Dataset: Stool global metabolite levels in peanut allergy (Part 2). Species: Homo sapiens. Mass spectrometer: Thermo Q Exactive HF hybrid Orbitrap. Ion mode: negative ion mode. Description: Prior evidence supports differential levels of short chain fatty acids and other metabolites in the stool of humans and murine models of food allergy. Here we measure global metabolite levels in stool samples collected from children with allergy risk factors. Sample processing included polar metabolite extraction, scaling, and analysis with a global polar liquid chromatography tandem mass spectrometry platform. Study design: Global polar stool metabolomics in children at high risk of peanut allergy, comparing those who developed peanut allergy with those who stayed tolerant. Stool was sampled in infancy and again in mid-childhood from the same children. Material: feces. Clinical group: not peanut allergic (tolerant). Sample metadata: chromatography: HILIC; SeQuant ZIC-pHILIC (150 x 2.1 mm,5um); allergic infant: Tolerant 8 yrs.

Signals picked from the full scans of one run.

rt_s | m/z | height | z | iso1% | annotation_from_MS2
372 | 160.007 | 4.8e5 | - | - |
375 | 73.040 | 1.6e6 | - | - |
375 | 227.128 | 4.1e5 | - | - |
376 | 73.017 | 1.4e6 | 1 | 5 |
378 | 73.017 | 1.6e6 | 1 | 5 |
379 | 144.029 | 4.1e5 | 1 | 5 |
380 | 139.006 | 8.7e5 | - | - |
380 | 177.040 | 7.6e5 | - | - |
382 | 73.028 | 1.4e8 | 1 | 4 |
383 | 73.040 | 2.2e6 | 1 | 4 |
383 | 205.071 | 1.6e6 | - | - |
383 | 221.066 | 3.2e5 | - | - |
383 | 209.081 | 2.5e5 | - | - |
385 | 157.086 | 2.2e6 | 1 | 5 |
385 | 73.017 | 1.9e6 | - | - |
386 | 283.119 | 6.0e5 | 1 | 10 |
387 | 228.033 | 4.4e6 | 1 | 6 |
387 | 229.098 | 1.1e6 | 1 | 10 |
387 | 206.045 | 5.4e5 | - | - |
391 | 329.103 | 1.5e6 | 1 | 12 |
391 | 215.056 | 4.4e5 | 1 | 9 |
391 | 211.072 | 3.0e5 | 1 | 10 |
393 | 164.047 | 9.2e5 | - | - |
394 | 243.087 | 3.3e5 | 1 | 14 |
394 | 82.953 | 3.1e5 | - | - |
397 | 181.050 | 4.8e5 | 1 | 7 |
398 | 169.061 | 7.6e5 | 1 | 6 |
398 | 107.049 | 6.4e5 | - | - |
398 | 151.039 | 6.2e5 | 1 | 4 |
398 | 173.045 | 3.2e5 | - | - |
398 | 93.034 | 3.0e5 | - | - |
398 | 238.072 | 2.6e5 | 1 | 15 |
400 | 121.029 | 6.8e5 | 1 | 3 |
402 | 117.055 | 6.9e5 | - | - |
404 | 185.045 | 2.1e6 | 1 | 4 |
404 | 187.072 | 9.3e5 | - | - |
404 | 194.996 | 2.8e5 | - | - |
408 | 175.061 | 7.0e5 | - | - |
411 | 103.039 | 2.8e6 | 1 | 1 |
411 | 111.019 | 1.7e6 | 1 | 2 |
413 | 243.062 | 6.0e5 | 1 | 8 |
420 | 139.050 | 1.3e6 | 1 | 3 |
420 | 160.061 | 5.4e5 | - | - |
422 | 164.071 | 1.8e6 | 1 | 2 |
422 | 174.098 | 7.4e5 | - | - |
422 | 254.067 | 3.0e5 | 1 | 10 |
425 | 159.029 | 2.7e5 | - | - |
426 | 350.109 | 4.0e5 | - | - |
428 | 135.030 | 1.6e6 | 1 | 2 |
429 | 229.072 | 5.4e5 | - | - |
429 | 191.056 | 3.8e5 | 1 | 6 |
429 | 253.083 | 3.7e5 | - | - |
432 | 172.061 | 3.5e6 | 1 | 4 |
432 | 121.057 | 4.0e5 | - | - |
433 | 243.124 | 6.8e5 | 1 | 7 |
437 | 91.039 | 2.0e6 | 1 | 1 |
437 | 173.056 | 3.2e5 | - | - |
438 | 151.039 | 7.8e5 | 1 | 5 |
438 | 235.082 | 3.0e5 | 1 | 8 |
440 | 253.119 | 1.9e6 | 1 | 8 |
440 | 200.056 | 3.1e5 | - | - |
444 | 277.108 | 2.8e5 | - | - |
445 | 100.985 | 6.5e5 | - | - |
445 | 138.050 | 4.7e5 | - | - |
449 | 180.052 | 4.9e5 | 1 | 4 |
453 | 135.011 | 1.3e6 | 1 | 3 |
455 | 215.082 | 3.7e5 | - | - |
456 | 181.036 | 1.7e6 | 1 | 4 |
458 | 123.988 | 2.7e5 | - | - |
459 | 130.086 | 4.8e6 | 1 | 4 |
459 | 184.072 | 2.5e6 | 1 | 5 |
459 | 239.067 | 9.5e5 | 1 | 11 |
459 | 137.104 | 7.3e5 | - | - |
459 | 182.094 | 6.1e5 | 2 | 18 |
459 | 119.034 | 5.9e5 | - | - |
459 | 365.197 | 4.9e5 | 1 | 20 |
459 | 150.041 | 4.4e5 | - | - |
461 | 201.113 | 2.7e6 | - | - | Sebacic acid, C10H18O4 [M-H]-
461 | 245.139 | 9.3e5 | 1 | 11 |
461 | 122.065 | 4.9e5 | - | - |
462 | 206.098 | 1.6e6 | - | - |
462 | 161.045 | 1.5e6 | 1 | 5 |
462 | 292.104 | 1.3e6 | 1 | 15 |
462 | 259.082 | 5.0e5 | - | - |
462 | 215.056 | 3.3e5 | - | - |
462 | 228.099 | 3.0e5 | - | - |
462 | 143.107 | 2.7e5 | - | - |
462 | 133.050 | 2.7e5 | - | - |
462 | 201.077 | 2.6e5 | - | - |
464 | 128.034 | 3.3e6 | 1 | 3 |
464 | 160.040 | 2.7e6 | - | - |
464 | 435.081 | 5.1e5 | 1 | 22 |
464 | 331.118 | 4.9e5 | - | - |
464 | 499.157 | 4.0e5 | 1 | 31 |
464 | 225.007 | 3.6e5 | - | - |
464 | 391.126 | 2.6e5 | - | - |
464 | 163.061 | 2.6e5 | - | - |
466 | 269.042 | 1.2e7 | 1 | 8 |
466 | 205.992 | 2.4e6 | 1 | 12 |
466 | 228.027 | 1.4e6 | - | - |
466 | 207.043 | 8.1e5 | - | - |
466 | 155.009 | 7.6e5 | - | - |
466 | 227.023 | 4.5e5 | - | - |
466 | 173.081 | 4.0e5 | - | - |
466 | 362.063 | 3.8e5 | - | - |
466 | 111.019 | 2.8e5 | - | - |
466 | 180.044 | 2.5e5 | - | - |
468 | 206.045 | 2.7e8 | 1 | 11 |
468 | 329.103 | 1.6e7 | 1 | 14 |
468 | 413.099 | 1.0e7 | 1 | 14 |
468 | 253.002 | 7.8e5 | - | - |
468 | 191.002 | 4.4e5 | - | - |
468 | 230.066 | 3.3e5 | - | - |
468 | 272.077 | 2.6e5 | - | - |
469 | 164.047 | 1.7e7 | 2 | 15 |
469 | 162.055 | 4.1e6 | 1 | 5 |
469 | 206.100 | 2.2e6 | 1 | 11 |
469 | 205.994 | 1.6e6 | 1 | 17 |
471 | 267.073 | 1.5e6 | 1 | 10 |
471 | 100.052 | 1.2e6 | - | - |
475 | 202.072 | 1.1e7 | 1 | 5 |
475 | 409.125 | 2.6e6 | 1 | 21 |
477 | 204.030 | 2.8e5 | - | - |
479 | 159.066 | 3.4e5 | - | - |
479 | 136.040 | 3.4e5 | - | - |
480 | 130.086 | 4.3e6 | 1 | 3 |
480 | 194.058 | 9.3e5 | 2 | 24 |
480 | 389.124 | 7.5e5 | 1 | 16 |
480 | 187.072 | 5.7e5 | 1 | 8 |
480 | 99.044 | 4.9e5 | - | - |
480 | 335.062 | 2.6e5 | - | - |
482 | 199.097 | 1.1e6 | - | - |
482 | 193.072 | 2.7e5 | 1 | 8 |
482 | 152.035 | 2.6e5 | - | - |
483 | 137.104 | 8.5e5 | - | - |
483 | 139.006 | 3.6e5 | - | - |
487 | 177.040 | 3.3e5 | - | - |
489 | 146.045 | 1.1e6 | 1 | 3 |
493 | 116.071 | 2.0e6 | 1 | 3 |
493 | 137.035 | 1.2e6 | 1 | 2 |
493 | 148.043 | 9.4e5 | 1 | 2 |
495 | 159.077 | 1.4e6 | 1 | 3 |
496 | 154.057 | 4.3e5 | - | - |
496 | 163.061 | 3.3e5 | 1 | 5 |
497 | 203.082 | 3.1e5 | - | - |
501 | 185.022 | 9.9e5 | - | - |
505 | 180.077 | 8.1e5 | 1 | 6 |
506 | 260.078 | 9.1e5 | 1 | 7 |
506 | 172.007 | 6.0e5 | - | - |
506 | 158.045 | 3.0e5 | 1 | 5 |
506 | 350.109 | 2.9e5 | 1 | 13 |
508 | 241.108 | 2.8e6 | 1 | 8 |
508 | 120.049 | 6.0e5 | - | - |
511 | 187.061 | 2.7e6 | 1 | 4 |
511 | 157.050 | 1.1e6 | 1 | 4 |
512 | 159.066 | 3.5e5 | 1 | 6 |
513 | 179.056 | 2.9e6 | 1 | 3 |
513 | 161.045 | 6.8e5 | 1 | 4 |
516 | 181.050 | 6.4e6 | 1 | 6 |
516 | 137.060 | 1.8e6 | 1 | 4 |
516 | 215.056 | 4.3e5 | 1 | 7 |
517 | 151.025 | 4.9e6 | 1 | 3 |
519 | 187.097 | 3.3e6 | 1 | 5 |
519 | 93.044 | 1.2e6 | - | - |
523 | 221.066 | 5.2e5 | - | - |
528 | 174.077 | 7.7e5 | 1 | 5 |
530 | 193.071 | 8.4e5 | 1 | 5 |
532 | 197.012 | 2.0e6 | 1 | 3 |
532 | 149.045 | 5.0e5 | - | - |
534 | 231.087 | 3.9e5 | - | - |
541 | 209.066 | 8.0e5 | 1 | 4 |
542 | 128.071 | 3.5e6 | 1 | 3 |
542 | 144.975 | 3.1e5 | - | - |
547 | 116.071 | 3.4e6 | 1 | 2 |
547 | 122.085 | 5.0e5 | - | - |
547 | 103.039 | 3.0e5 | - | - |
548 | 147.029 | 3.2e5 | - | - |
549 | 222.041 | 5.7e6 | 1 | 8 |
551 | 227.023 | 4.2e5 | 1 | 5 |
552 | 105.018 | 1.0e7 | 1 | 1 |
552 | 216.087 | 3.8e5 | 1 | 9 |
552 | 282.084 | 2.8e5 | 1 | 11 |
556 | 215.056 | 1.3e6 | 1 | 6 |
558 | 177.040 | 5.1e5 | - | - |
561 | 159.066 | 6.3e6 | 1 | 5 |
565 | 114.055 | 1.1e6 | 1 | 2 |
565 | 251.077 | 6.9e5 | 1 | 7 |
567 | 179.056 | 4.5e6 | 1 | 4 |
567 | 200.056 | 5.5e5 | 1 | 6 |
567 | 290.088 | 5.4e5 | - | - |
568 | 323.098 | 3.3e5 | 1 | 11 |
568 | 182.996 | 3.3e5 | - | - |
569 | 143.034 | 8.3e5 | 1 | 3 |
571 | 381.028 | 3.9e5 | 1 | 12 |
571 | 168.077 | 2.8e5 | 1 | 8 |
572 | 138.022 | 2.6e5 | - | - |
574 | 243.124 | 4.8e6 | 1 | 8 | C12H19O5-
574 | 180.066 | 2.4e6 | 1 | 5 |
574 | 121.057 | 1.6e6 | - | - |
574 | 200.067 | 1.3e6 | 1 | 4 |
574 | 190.093 | 7.0e5 | - | - |
577 | 175.061 | 9.8e5 | 1 | 4 |
579 | 135.029 | 7.5e5 | - | - |
579 | 254.067 | 3.7e5 | 1 | 9 |
581 | 173.081 | 1.9e6 | 1 | 4 |
581 | 86.036 | 4.0e5 | - | - |
583 | 217.046 | 3.9e5 | - | - |
584 | 167.020 | 2.7e6 | 1 | 3 |
588 | 177.040 | 2.0e6 | 1 | 3 |
588 | 283.078 | 4.1e5 | 1 | 5 |
592 | 239.056 | 1.1e6 | 1 | 6 |
592 | 191.056 | 3.8e5 | 1 | 8 |
593 | 158.045 | 4.1e5 | 1 | 5 |
593 | 190.072 | 3.3e5 | 1 | 7 |
595 | 185.045 | 5.6e5 | 1 | 6 |
595 | 215.056 | 5.3e5 | 1 | 6 |
595 | 165.040 | 3.5e5 | - | - |
595 | 149.045 | 3.1e5 | - | - |
595 | 193.071 | 2.7e5 | 1 | 7 |
598 | 220.119 | 4.6e6 | 1 | 7 |
598 | 158.118 | 1.2e6 | 1 | 4 |
598 | 99.044 | 7.5e5 | 1 | 2 |
598 | 206.103 | 3.7e5 | 1 | 6 |
601 | 128.071 | 2.9e5 | - | - |
601 | 224.056 | 2.8e5 | 1 | 10 |
602 | 172.061 | 2.0e6 | 1 | 4 |
602 | 164.038 | 3.3e5 | - | - |
602 | 173.093 | 2.8e5 | - | - |
606 | 253.072 | 2.9e5 | 1 | 11 |
607 | 244.094 | 3.2e5 | 1 | 8 |
612 | 134.894 | 4.2e5 | - | - |
613 | 96.969 | 6.0e6 | 1 | 0 |
613 | 138.019 | 3.9e6 | 1 | 4 |
613 | 216.033 | 3.9e5 | - | - |
614 | 235.046 | 3.5e5 | 1 | 7 |
616 | 202.072 | 2.0e6 | 1 | 4 |
616 | 327.088 | 9.7e5 | 1 | 15 | C18H15O6-
617 | 129.019 | 3.4e5 | 1 | 4 |
619 | 274.105 | 1.3e6 | 1 | 7 | C10H16N3O6-
620 | 166.062 | 3.0e5 | 1 | 6 |
623 | 230.067 | 3.2e5 | 1 | 9 |
623 | 249.062 | 2.7e5 | 1 | 10 |
628 | 308.099 | 2.3e6 | 1 | 7 |
628 | 196.025 | 1.7e6 | 1 | 4 |
628 | 174.077 | 5.5e5 | 1 | 4 |
632 | 159.066 | 6.1e5 | 1 | 5 |
638 | 187.061 | 6.7e5 | 1 | 5 |
642 | 165.040 | 7.3e5 | - | - |
643 | 238.072 | 1.6e6 | 1 | 7 |
644 | 161.045 | 9.7e5 | 1 | 4 |
648 | 188.056 | 3.9e5 | 1 | 6 |
652 | 329.103 | 2.8e6 | 1 | 13 | C18H17O6-
654 | 118.050 | 1.1e6 | 1 | 2 |
654 | 258.062 | 6.7e5 | 1 | 7 |
654 | 200.056 | 3.8e5 | 1 | 6 |
657 | 254.067 | 1.5e6 | 1 | 8 |
657 | 251.077 | 6.5e5 | 1 | 7 |
658 | 202.072 | 8.7e5 | 1 | 5 |
658 | 131.034 | 4.2e5 | - | - |
659 | 201.040 | 1.3e6 | 1 | 6 |
659 | 154.062 | 5.6e5 | 1 | 4 |
661 | 163.073 | 7.1e5 | - | - |
662 | 303.120 | 3.6e5 | 1 | 11 |
666 | 165.019 | 7.7e6 | 1 | 6 |
666 | 121.029 | 6.8e5 | 1 | 5 |
669 | 305.136 | 4.5e5 | 1 | 12 |
673 | 88.039 | 2.7e6 | 1 | 1 |
673 | 175.061 | 8.6e5 | 1 | 5 |
673 | 257.067 | 5.5e5 | - | - |
675 | 193.035 | 9.3e5 | 1 | 3 |
675 | 258.062 | 6.8e5 | 1 | 7 |
675 | 269.067 | 2.6e5 | 1 | 12 |
675 | 189.076 | 2.5e5 | - | - |
677 | 179.056 | 3.2e5 | 1 | 6 |
678 | 200.056 | 6.5e5 | 1 | 6 |
678 | 230.067 | 2.6e5 | 1 | 9 |
683 | 145.050 | 8.3e6 | 1 | 4 |
683 | 161.045 | 1.6e6 | 1 | 3 |
684 | 188.056 | 1.9e7 | 1 | 7 |
684 | 173.045 | 5.3e5 | 1 | 7 |
684 | 289.141 | 3.9e5 | 1 | 13 |
687 | 144.066 | 3.7e5 | 1 | 6 |
688 | 180.030 | 3.9e6 | 1 | 5 |
691 | 145.061 | 9.3e5 | 1 | 3 |
691 | 187.108 | 4.2e5 | 1 | 7 |
692 | 223.109 | 8.3e5 | 1 | 8 |
696 | 261.029 | 1.3e6 | 1 | 4 |
696 | 203.056 | 5.2e5 | 1 | 8 |
697 | 177.040 | 5.0e6 | 1 | 4 |
697 | 215.056 | 6.7e5 | 1 | 10 |
697 | 211.024 | 5.9e5 | 1 | 9 |
698 | 173.056 | 7.3e5 | 1 | 6 |
698 | 185.082 | 2.8e5 | - | - |
700 | 200.056 | 1.1e6 | 1 | 6 | C8H10NO5-
701 | 94.979 | 6.7e6 | - | - |
701 | 146.014 | 2.8e5 | - | - |
702 | 78.958 | 8.6e5 | - | - |
702 | 146.078 | 3.3e5 | - | - |
704 | 240.051 | 8.7e6 | 1 | 7 |
704 | 110.984 | 6.6e6 | 1 | 1 |
704 | 246.044 | 8.3e5 | 1 | 19 |
704 | 146.013 | 4.6e5 | - | - |
704 | 258.038 | 2.6e5 | - | - |
705 | 146.045 | 4.2e7 | 1 | 5 |
705 | 191.056 | 1.2e6 | 1 | 6 |
705 | 168.027 | 1.1e6 | 1 | 5 |
705 | 152.059 | 8.5e5 | - | - |
705 | 128.034 | 5.9e5 | - | - |
705 | 102.055 | 5.2e5 | - | - |
708 | 205.071 | 2.6e5 | 1 | 5 |
711 | 174.040 | 2.3e7 | 1 | 5 |
711 | 207.051 | 6.0e5 | 1 | 6 |
714 | 131.034 | 2.1e7 | 1 | 3 |
714 | 186.040 | 6.0e6 | 1 | 5 |
717 | 116.071 | 2.3e6 | 1 | 4 |
719 | 147.029 | 1.9e7 | 1 | 4 |
719 | 137.040 | 6.3e5 | - | - |
719 | 187.024 | 4.1e5 | 1 | 6 |
720 | 161.045 | 2.6e6 | 1 | 5 |
722 | 132.029 | 9.7e6 | 1 | 2 |
724 | 163.006 | 2.6e5 | - | - |
726 | 253.119 | 3.3e5 | 1 | 12 |
726 | 297.098 | 2.5e5 | 1 | 14 |
730 | 188.986 | 7.8e5 | 1 | 5 |
730 | 73.028 | 6.6e5 | - | - |
730 | 104.034 | 5.6e5 | - | - |
730 | 80.974 | 3.5e5 | - | - |
731 | 205.035 | 3.3e5 | 1 | 8 |
732 | 211.025 | 7.0e5 | 1 | 6 |
735 | 217.083 | 1.0e6 | 1 | 5 |
735 | 304.068 | 3.6e5 | 1 | 11 |
739 | 174.088 | 3.4e6 | 1 | 3 |
739 | 131.082 | 4.6e5 | - | - |
743 | 129.018 | 7.5e5 | 1 | 3 |
744 | 147.029 | 1.7e7 | 1 | 4 |
744 | 117.018 | 9.9e6 | 1 | 2 |
747 | 175.024 | 1.8e6 | 1 | 4 |
748 | 221.972 | 4.0e6 | - | - |
748 | 341.109 | 8.9e5 | 1 | 10 |
750 | 122.024 | 7.7e6 | 1 | 4 |
750 | 73.028 | 4.0e5 | - | - |
752 | 166.014 | 3.7e6 | 1 | 4 |
752 | 177.040 | 5.3e5 | 1 | 5 |
752 | 82.503 | 3.3e5 | - | - |
765 | 145.013 | 1.6e6 | 1 | 3 |
767 | 232.028 | 6.2e6 | 1 | 6 |
767 | 116.017 | 9.2e5 | - | - |
767 | 128.017 | 4.9e5 | - | - |
776 | 389.125 | 2.5e6 | 1 | 15 | C20H21O8-
777 | 194.058 | 1.4e6 | 2 | 16 |
777 | 103.003 | 1.0e6 | 1 | 1 |
781 | 148.991 | 6.1e5 | 1 | 2 |
786 | 175.024 | 1.3e6 | 1 | 2 |
786 | 307.151 | 3.3e5 | 1 | 10 |
788 | 200.986 | 2.7e5 | 1 | 6 |
791 | 133.013 | 2.4e7 | 1 | 5 |
791 | 115.003 | 8.2e5 | 1 | 2 |
799 | 193.035 | 2.3e6 | - | - |
811 | 245.125 | 5.1e5 | 1 | 6 |
815 | 152.986 | 1.4e7 | 1 | 2 |
819 | 182.996 | 5.1e5 | 1 | 2 |
823 | 73.028 | 3.3e5 | - | - |
836 | 213.007 | 6.2e5 | 1 | 3 |
853 | 203.056 | 6.2e5 | 1 | 5 |
879 | 96.969 | 3.5e5 | - | - |
887 | 88.987 | 3.0e6 | 1 | 1 |
889 | 73.028 | 2.8e5 | - | - |
898 | 96.959 | 7.0e6 | - | - |
898 | 138.970 | 5.4e5 | - | - |
898 | 194.927 | 4.8e5 | - | - |
899 | 118.941 | 4.6e5 | - | - |
904 | 189.040 | 6.4e5 | 1 | 4 |
916 | 191.019 | 4.2e5 | - | - |
919 | 157.014 | 5.2e5 | 1 | 5 |
920 | 175.024 | 1.1e7 | 1 | 6 |
1056 | 131.082 | 2.6e5 | - | - |
1127 | 93.033 | 3.2e5 | - | - |
1127 | 222.915 | 2.8e5 | - | - |
1157 | 146.965 | 6.2e5 | - | - |
1158 | 145.097 | 4.7e6 | 1 | 5 |
1220 | 173.104 | 8.4e5 | 1 | 3 |
1227 | 183.112 | 4.6e5 | - | - |
1406 | 222.915 | 3.1e5 | - | - |
1445 | 134.960 | 2.6e5 | - | - |
1581 | 184.967 | 1.3e6 | 1 | 1 |
1581 | 228.932 | 7.8e5 | 1 | 2 |
1582 | 100.985 | 7.6e6 | 1 | 0 |
1582 | 144.975 | 4.3e6 | - | - |
1582 | 122.967 | 2.1e6 | 1 | 1 |
1582 | 188.939 | 1.6e6 | - | - |
1582 | 162.959 | 1.3e6 | - | - |
1582 | 156.942 | 7.9e5 | - | - |
1582 | 80.011 | 4.3e5 | - | - |
1582 | 294.903 | 3.8e5 | - | - |
1584 | 166.957 | 2.5e6 | 1 | 1 |
1586 | 400.868 | 3.7e5 | 1 | 4 |
1618 | 146.965 | 3.5e5 | - | - |
1623 | 94.992 | 5.1e5 | - | - |
1631 | 134.960 | 2.6e5 | - | - |
1642 | 72.969 | 3.3e5 | - | - |
